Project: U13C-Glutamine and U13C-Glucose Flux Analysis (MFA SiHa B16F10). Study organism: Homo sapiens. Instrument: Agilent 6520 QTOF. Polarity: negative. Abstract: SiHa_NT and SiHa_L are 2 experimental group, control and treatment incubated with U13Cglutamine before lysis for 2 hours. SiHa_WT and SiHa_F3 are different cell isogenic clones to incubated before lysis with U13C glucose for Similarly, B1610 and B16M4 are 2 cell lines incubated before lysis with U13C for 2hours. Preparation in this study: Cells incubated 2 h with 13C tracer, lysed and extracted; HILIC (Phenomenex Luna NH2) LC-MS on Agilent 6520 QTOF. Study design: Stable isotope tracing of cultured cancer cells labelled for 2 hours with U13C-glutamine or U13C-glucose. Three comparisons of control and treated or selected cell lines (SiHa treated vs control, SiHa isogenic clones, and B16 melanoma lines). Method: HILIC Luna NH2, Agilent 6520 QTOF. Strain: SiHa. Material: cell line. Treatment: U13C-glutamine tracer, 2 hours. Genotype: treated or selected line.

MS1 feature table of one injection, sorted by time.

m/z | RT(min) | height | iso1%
209.068 | 30.54 | 1.5e3 | -
430.838 | 30.57 | 1.2e3 | -
330.911 | 30.57 | 1.1e3 | -
120.037 | 30.59 | 1.1e3 | -
443.132 | 30.59 | 1.0e3 | -
312.906 | 30.64 | 1.6e3 | 31
286.102 | 30.66 | 1.0e3 | -
390.965 | 30.66 | 1.0e3 | -
458.832 | 30.74 | 1.6e3 | -
233.046 | 30.76 | 1.7e3 | -
176.933 | 30.76 | 1.0e3 | -
260.921 | 30.79 | 1.2e3 | -
514.948 | 30.79 | 9.8e2 | 47
194.904 | 30.81 | 2.6e3 | -
194.935 | 30.81 | 2.4e3 | -
174.059 | 30.81 | 2.3e3 | -
294.888 | 30.82 | 2.0e3 | -
249.028 | 30.82 | 2.0e3 | -
334.143 | 30.82 | 1.5e3 | -
195.033 | 30.84 | 1.8e3 | -
437.971 | 30.84 | 9.8e2 | -
211.078 | 30.89 | 2.6e3 | -
259.921 | 30.89 | 1.5e3 | -
353.859 | 30.91 | 9.9e2 | -
463.324 | 30.92 | 1.2e3 | -
441.872 | 30.92 | 1.1e3 | -
272.883 | 30.94 | 1.0e3 | -
257.924 | 30.97 | 2.0e3 | -
416.873 | 30.97 | 1.1e3 | -
202.054 | 30.99 | 1.5e3 | -
291.099 | 30.99 | 1.3e3 | -
848.607 | 31.01 | 2.0e3 | -
552.819 | 31.01 | 1.0e3 | -
261.057 | 31.02 | 1.1e3 | -
728.553 | 31.02 | 1.1e3 | -
442.865 | 31.02 | 9.8e2 | -
444.970 | 31.02 | 9.8e2 | -
500.841 | 31.04 | 1.8e3 | -
120.038 | 31.04 | 1.5e3 | -
345.010 | 31.04 | 1.1e3 | -
312.986 | 31.06 | 2.0e3 | -
500.838 | 31.06 | 1.4e3 | -
249.029 | 31.07 | 2.1e3 | -
448.988 | 31.07 | 1.4e3 | -
196.994 | 31.07 | 1.1e3 | -
846.623 | 31.09 | 2.1e3 | 51
168.963 | 31.09 | 1.2e3 | -
212.078 | 31.09 | 1.1e3 | -
465.157 | 31.11 | 1.6e3 | -
849.608 | 31.11 | 1.1e3 | -
520.849 | 31.11 | 1.0e3 | -
294.890 | 31.12 | 2.0e3 | -
728.556 | 31.17 | 1.2e3 | -
380.904 | 31.19 | 1.6e3 | 28
458.829 | 31.19 | 1.3e3 | -
291.095 | 31.21 | 1.3e3 | -
260.918 | 31.21 | 1.2e3 | -
463.322 | 31.21 | 1.2e3 | -
194.904 | 31.22 | 2.8e3 | -
234.922 | 31.22 | 2.3e3 | -
325.030 | 31.22 | 1.9e3 | -
263.103 | 31.22 | 1.3e3 | -
458.832 | 31.22 | 1.1e3 | -
880.022 | 31.24 | 1.5e3 | -
254.907 | 31.24 | 1.1e3 | -
367.247 | 31.26 | 1.3e3 | -
249.029 | 31.27 | 1.9e3 | -
847.631 | 31.29 | 1.4e3 | -
355.998 | 31.29 | 1.2e3 | -
143.107 | 31.31 | 1.0e3 | -
120.037 | 31.32 | 1.9e3 | -
326.036 | 31.32 | 1.7e3 | -
291.100 | 31.34 | 1.4e3 | -
334.147 | 31.34 | 1.3e3 | -
176.928 | 31.34 | 1.3e3 | -
326.030 | 31.34 | 1.3e3 | -
254.908 | 31.37 | 1.2e3 | -
265.008 | 31.37 | 1.1e3 | -
259.921 | 31.39 | 1.5e3 | -
499.845 | 31.39 | 1.3e3 | -
168.964 | 31.39 | 1.1e3 | -
465.151 | 31.41 | 1.5e3 | -
455.835 | 31.42 | 1.0e3 | -
261.060 | 31.44 | 1.1e3 | -
195.036 | 31.46 | 1.3e3 | -
406.160 | 31.47 | 2.0e3 | -
270.883 | 31.47 | 1.5e3 | -
233.047 | 31.56 | 2.1e3 | -
157.123 | 31.56 | 1.7e3 | -
261.057 | 31.56 | 1.3e3 | -
265.005 | 31.56 | 1.1e3 | -
728.559 | 31.57 | 1.0e3 | 54
290.062 | 31.59 | 1.1e3 | -
519.850 | 31.59 | 1.1e3 | -
260.917 | 31.59 | 1.1e3 | -
196.993 | 31.61 | 1.2e3 | -
345.019 | 31.61 | 1.1e3 | -
334.143 | 31.62 | 1.3e3 | -
254.909 | 31.64 | 1.1e3 | -
209.070 | 31.66 | 1.2e3 | -
120.039 | 31.67 | 1.2e3 | -
272.881 | 31.69 | 1.0e3 | -
249.029 | 31.71 | 2.1e3 | -
339.898 | 31.71 | 1.3e3 | -
517.856 | 31.71 | 1.1e3 | -
194.923 | 31.72 | 2.5e3 | -
272.102 | 31.72 | 1.4e3 | -
196.904 | 31.72 | 1.0e3 | -
380.906 | 31.74 | 1.7e3 | -
367.243 | 31.74 | 1.3e3 | -
297.029 | 31.74 | 1.2e3 | -
254.905 | 31.74 | 1.1e3 | -
220.065 | 31.74 | 1.0e3 | -
132.937 | 31.76 | 1.2e3 | -
330.993 | 31.79 | 1.3e3 | -
538.947 | 31.79 | 1.1e3 | -
260.921 | 31.81 | 1.0e3 | -
443.131 | 31.82 | 1.3e3 | -
291.102 | 31.87 | 1.4e3 | -
345.012 | 31.87 | 1.2e3 | -
196.907 | 31.87 | 1.1e3 | -
407.159 | 31.87 | 9.9e2 | -
406.160 | 31.91 | 1.8e3 | -
465.151 | 31.91 | 1.5e3 | -
120.036 | 31.91 | 1.2e3 | -
345.014 | 31.91 | 1.1e3 | -
233.924 | 31.92 | 2.6e3 | -
272.883 | 31.92 | 1.1e3 | -
458.832 | 31.92 | 1.1e3 | -
275.107 | 31.94 | 2.8e3 | -
312.904 | 31.94 | 1.8e3 | -
150.937 | 31.94 | 1.2e3 | -
458.829 | 31.94 | 1.1e3 | -
176.980 | 31.96 | 1.1e3 | -
441.873 | 31.99 | 1.3e3 | -
260.918 | 31.99 | 1.2e3 | -
332.270 | 32.02 | 1.6e3 | -
272.885 | 32.02 | 1.0e3 | -
277.119 | 32.02 | 9.9e2 | -
234.923 | 32.04 | 2.1e3 | -
286.099 | 32.07 | 1.1e3 | -
212.079 | 32.07 | 1.0e3 | -
357.993 | 32.09 | 9.9e2 | -
249.033 | 32.12 | 1.9e3 | -
270.881 | 32.12 | 1.5e3 | -
233.046 | 32.14 | 1.8e3 | -
290.061 | 32.16 | 1.2e3 | -
175.163 | 32.16 | 1.1e3 | -
494.944 | 32.16 | 1.1e3 | -
259.921 | 32.17 | 1.8e3 | -
263.101 | 32.21 | 1.1e3 | -
254.908 | 32.21 | 1.0e3 | -
272.101 | 32.21 | 1.0e3 | -
195.033 | 32.22 | 1.4e3 | -
196.995 | 32.22 | 1.1e3 | -
194.936 | 32.24 | 2.6e3 | -
434.971 | 32.27 | 1.9e3 | -
409.243 | 32.29 | 1.3e3 | -
318.148 | 32.32 | 1.4e3 | -
194.905 | 32.37 | 2.6e3 | -
500.845 | 32.37 | 1.2e3 | -
409.236 | 32.37 | 1.1e3 | -
494.946 | 32.39 | 1.1e3 | -
260.921 | 32.39 | 1.1e3 | -
171.139 | 32.41 | 1.2e3 | -
257.925 | 32.42 | 2.1e3 | -
297.030 | 32.42 | 1.2e3 | -
406.159 | 32.44 | 2.0e3 | -
194.924 | 32.47 | 2.4e3 | -
291.100 | 32.47 | 1.5e3 | -
288.912 | 32.49 | 1.4e3 | -
195.034 | 32.49 | 1.3e3 | -
195.032 | 32.51 | 1.3e3 | -
409.240 | 32.51 | 1.2e3 | -
263.105 | 32.51 | 1.1e3 | -
448.982 | 32.51 | 1.1e3 | -
261.060 | 32.51 | 1.1e3 | -
249.031 | 32.54 | 2.3e3 | -
259.919 | 32.54 | 1.5e3 | -
254.906 | 32.57 | 1.1e3 | -
318.148 | 32.61 | 1.4e3 | -
357.995 | 32.64 | 1.4e3 | -
196.904 | 32.64 | 1.2e3 | -
330.989 | 32.64 | 1.0e3 | -
312.908 | 32.66 | 1.6e3 | -
259.923 | 32.66 | 1.1e3 | -
327.027 | 32.66 | 1.1e3 | -
330.915 | 32.66 | 1.1e3 | -
265.004 | 32.67 | 1.0e3 | -
177.041 | 32.71 | 2.7e3 | -
291.101 | 32.71 | 1.4e3 | -
272.099 | 32.71 | 1.3e3 | -
137.936 | 32.71 | 1.2e3 | -
233.046 | 32.72 | 2.1e3 | -
448.988 | 32.76 | 1.0e3 | -
116.963 | 32.77 | 2.2e3 | -
361.186 | 32.77 | 1.1e3 | -
194.924 | 32.79 | 2.6e3 | -
249.035 | 32.79 | 2.2e3 | -
330.993 | 32.79 | 1.4e3 | -
196.905 | 32.79 | 1.0e3 | -
286.100 | 32.82 | 1.2e3 | -
291.096 | 32.86 | 1.3e3 | -
276.102 | 32.87 | 1.1e3 | -
261.057 | 32.87 | 1.1e3 | -
194.934 | 32.89 | 2.5e3 | 18
312.902 | 32.89 | 1.6e3 | -
176.929 | 32.89 | 1.1e3 | -
380.903 | 32.91 | 1.4e3 | -
448.989 | 32.91 | 1.2e3 | -
318.886 | 32.92 | 1.8e3 | -
137.935 | 32.92 | 1.2e3 | -
272.882 | 32.92 | 1.0e3 | -
261.055 | 32.94 | 1.2e3 | -
234.921 | 32.96 | 1.9e3 | -
465.158 | 32.96 | 1.6e3 | -
209.068 | 32.97 | 1.4e3 | -
389.309 | 32.99 | 1.4e3 | -
380.906 | 33.01 | 1.6e3 | -
196.905 | 33.01 | 1.0e3 | -
291.100 | 33.02 | 1.4e3 | -
318.152 | 33.07 | 1.0e3 | -
272.101 | 33.11 | 1.2e3 | -
534.811 | 33.12 | 1.2e3 | -
334.145 | 33.14 | 1.4e3 | -
233.924 | 33.16 | 2.0e3 | -
264.009 | 33.16 | 1.3e3 | -
443.130 | 33.17 | 1.3e3 | -
412.827 | 33.21 | 1.2e3 | -
439.874 | 33.22 | 1.5e3 | -
235.182 | 33.22 | 1.1e3 | -
261.055 | 33.24 | 1.4e3 | -
260.919 | 33.24 | 1.1e3 | -
143.109 | 33.26 | 1.2e3 | -
297.028 | 33.27 | 1.4e3 | -
264.005 | 33.27 | 1.4e3 | -
285.047 | 33.29 | 2.9e3 | -
288.908 | 33.29 | 1.5e3 | -
291.100 | 33.31 | 1.4e3 | -
306.075 | 33.31 | 1.2e3 | -
325.030 | 33.32 | 2.2e3 | -
312.905 | 33.32 | 1.8e3 | -
261.059 | 33.34 | 2.3e3 | -
211.081 | 33.37 | 2.1e3 | -
409.240 | 33.37 | 1.4e3 | -
214.918 | 33.37 | 1.0e3 | -
356.000 | 33.37 | 1.0e3 | -
286.917 | 33.39 | 2.7e3 | -
255.238 | 33.39 | 2.0e3 | -
233.049 | 33.39 | 1.9e3 | -
352.863 | 33.39 | 1.8e3 | 29
465.160 | 33.39 | 1.4e3 | -
325.036 | 33.41 | 1.9e3 | -
174.064 | 33.41 | 1.8e3 | -
434.978 | 33.41 | 1.8e3 | -
312.912 | 33.41 | 1.5e3 | -
157.129 | 33.41 | 1.3e3 | -
192.075 | 33.42 | 1.2e3 | -
259.927 | 33.42 | 1.2e3 | -
358.005 | 33.42 | 1.0e3 | -
210.938 | 33.44 | 3.1e3 | -
289.067 | 33.44 | 3.1e3 | -
177.047 | 33.44 | 2.2e3 | -
456.840 | 33.44 | 2.0e3 | 44
476.847 | 33.44 | 1.6e3 | -
288.916 | 33.44 | 1.5e3 | -
439.881 | 33.44 | 1.2e3 | -
264.015 | 33.44 | 9.8e2 | -
441.133 | 33.46 | 2.2e3 | -
233.054 | 33.46 | 1.7e3 | -
380.912 | 33.46 | 1.5e3 | -
234.933 | 33.46 | 1.5e3 | -
235.188 | 33.46 | 1.1e3 | -
412.834 | 33.46 | 1.1e3 | -
155.957 | 33.47 | 2.9e3 | -
286.921 | 33.47 | 2.5e3 | -
257.933 | 33.47 | 1.5e3 | -
270.893 | 33.47 | 1.2e3 | -
297.037 | 33.47 | 1.1e3 | -
260.927 | 33.47 | 1.1e3 | -
306.086 | 33.47 | 9.8e2 | -
310.911 | 33.49 | 2.8e3 | 35
211.087 | 33.49 | 2.1e3 | -
409.249 | 33.49 | 1.3e3 | -
291.109 | 33.49 | 1.3e3 | -
196.915 | 33.49 | 1.3e3 | -
157.134 | 33.49 | 1.2e3 | -
214.922 | 33.49 | 1.1e3 | -
260.929 | 33.49 | 1.0e3 | -
156.955 | 33.51 | 2.8e3 | -
274.891 | 33.51 | 2.0e3 | -
255.242 | 33.51 | 1.9e3 | -
254.913 | 33.51 | 1.2e3 | -
283.275 | 33.52 | 2.4e3 | -
174.068 | 33.52 | 1.4e3 | -
192.079 | 33.52 | 1.3e3 | -
439.885 | 33.52 | 1.2e3 | -
261.067 | 33.52 | 1.1e3 | -
265.158 | 33.54 | 2.6e3 | -
414.883 | 33.54 | 2.4e3 | -
440.881 | 33.54 | 2.3e3 | -
177.051 | 33.54 | 2.1e3 | -
146.039 | 33.54 | 1.9e3 | -
370.876 | 33.54 | 1.9e3 | -
441.877 | 33.54 | 1.2e3 | -
194.913 | 33.56 | 2.7e3 | -
397.873 | 33.56 | 2.6e3 | -
194.944 | 33.56 | 2.3e3 | -
192.913 | 33.56 | 1.0e3 | -
436.975 | 33.57 | 1.2e3 | -
406.164 | 33.59 | 1.3e3 | -
234.924 | 33.61 | 1.5e3 | -
214.914 | 33.62 | 1.1e3 | -
441.872 | 33.62 | 1.0e3 | -
193.053 | 33.64 | 3.0e3 | -
291.100 | 33.64 | 1.5e3 | -
306.074 | 33.64 | 1.3e3 | -
235.182 | 33.64 | 1.2e3 | -
220.064 | 33.64 | 9.9e2 | -
534.808 | 33.64 | 9.9e2 | -
270.882 | 33.66 | 1.5e3 | -
312.985 | 33.66 | 1.4e3 | -
367.243 | 33.66 | 1.2e3 | -
330.994 | 33.66 | 1.0e3 | -
175.163 | 33.66 | 9.9e2 | -
397.865 | 33.67 | 2.5e3 | -
500.840 | 33.67 | 1.2e3 | -
141.016 | 33.67 | 1.2e3 | -
345.010 | 33.67 | 1.0e3 | -
439.875 | 33.69 | 1.5e3 | -
209.069 | 33.69 | 1.3e3 | -
137.936 | 33.69 | 1.2e3 | -
311.905 | 33.69 | 1.1e3 | -
465.164 | 33.71 | 1.6e3 | -
272.102 | 33.71 | 9.8e2 | -
174.059 | 33.72 | 1.9e3 | -
234.922 | 33.72 | 1.8e3 | -
409.240 | 33.74 | 1.2e3 | -
414.873 | 33.76 | 1.8e3 | -
473.845 | 33.77 | 1.1e3 | -
157.123 | 33.79 | 1.6e3 | -
436.970 | 33.79 | 1.5e3 | -
132.937 | 33.79 | 9.9e2 | -
465.152 | 33.81 | 1.3e3 | -
176.929 | 33.81 | 1.1e3 | -
345.012 | 33.84 | 1.2e3 | -
254.905 | 33.84 | 1.0e3 | -
261.057 | 33.86 | 1.4e3 | -
297.028 | 33.87 | 1.3e3 | -
211.077 | 33.89 | 2.3e3 | -
286.102 | 33.91 | 1.0e3 | -
434.971 | 33.92 | 1.6e3 | -
358.881 | 33.94 | 1.0e3 | -
233.045 | 33.97 | 1.9e3 | -
334.143 | 33.97 | 1.2e3 | -
174.059 | 33.99 | 1.6e3 | -
367.246 | 33.99 | 1.0e3 | -
264.009 | 34.01 | 1.1e3 | -
465.165 | 34.06 | 1.6e3 | -
196.995 | 34.07 | 1.2e3 | -
143.107 | 34.07 | 1.0e3 | -
367.241 | 34.09 | 1.3e3 | -
192.069 | 34.14 | 1.7e3 | -
443.130 | 34.16 | 1.4e3 | -
192.904 | 34.16 | 1.2e3 | -
465.159 | 34.17 | 1.4e3 | -
327.026 | 34.17 | 1.1e3 | -
442.133 | 34.17 | 1.1e3 | -
261.057 | 34.19 | 1.2e3 | -
195.037 | 34.19 | 1.2e3 | -
194.926 | 34.26 | 2.5e3 | -
290.063 | 34.26 | 1.0e3 | -
157.122 | 34.29 | 1.4e3 | -
291.103 | 34.29 | 1.3e3 | -
202.054 | 34.29 | 1.0e3 | -
318.148 | 34.31 | 1.2e3 | -
249.032 | 34.32 | 2.4e3 | -
272.103 | 34.37 | 1.4e3 | -
214.912 | 34.39 | 1.1e3 | -
176.929 | 34.42 | 1.2e3 | -
297.030 | 34.42 | 1.0e3 | -
334.143 | 34.51 | 1.5e3 | -
274.052 | 34.52 | 9.8e2 | -
439.879 | 34.54 | 1.0e3 | -
389.309 | 34.59 | 1.6e3 | -
176.931 | 34.66 | 1.0e3 | -
290.057 | 34.67 | 1.0e3 | -
285.047 | 34.69 | 2.9e3 | -
195.030 | 34.69 | 1.2e3 | -
194.936 | 34.71 | 2.5e3 | -
194.924 | 34.72 | 2.8e3 | -
312.986 | 34.74 | 1.7e3 | -
132.937 | 34.81 | 1.4e3 | -
286.100 | 34.84 | 1.1e3 | -
194.924 | 34.89 | 2.6e3 | -
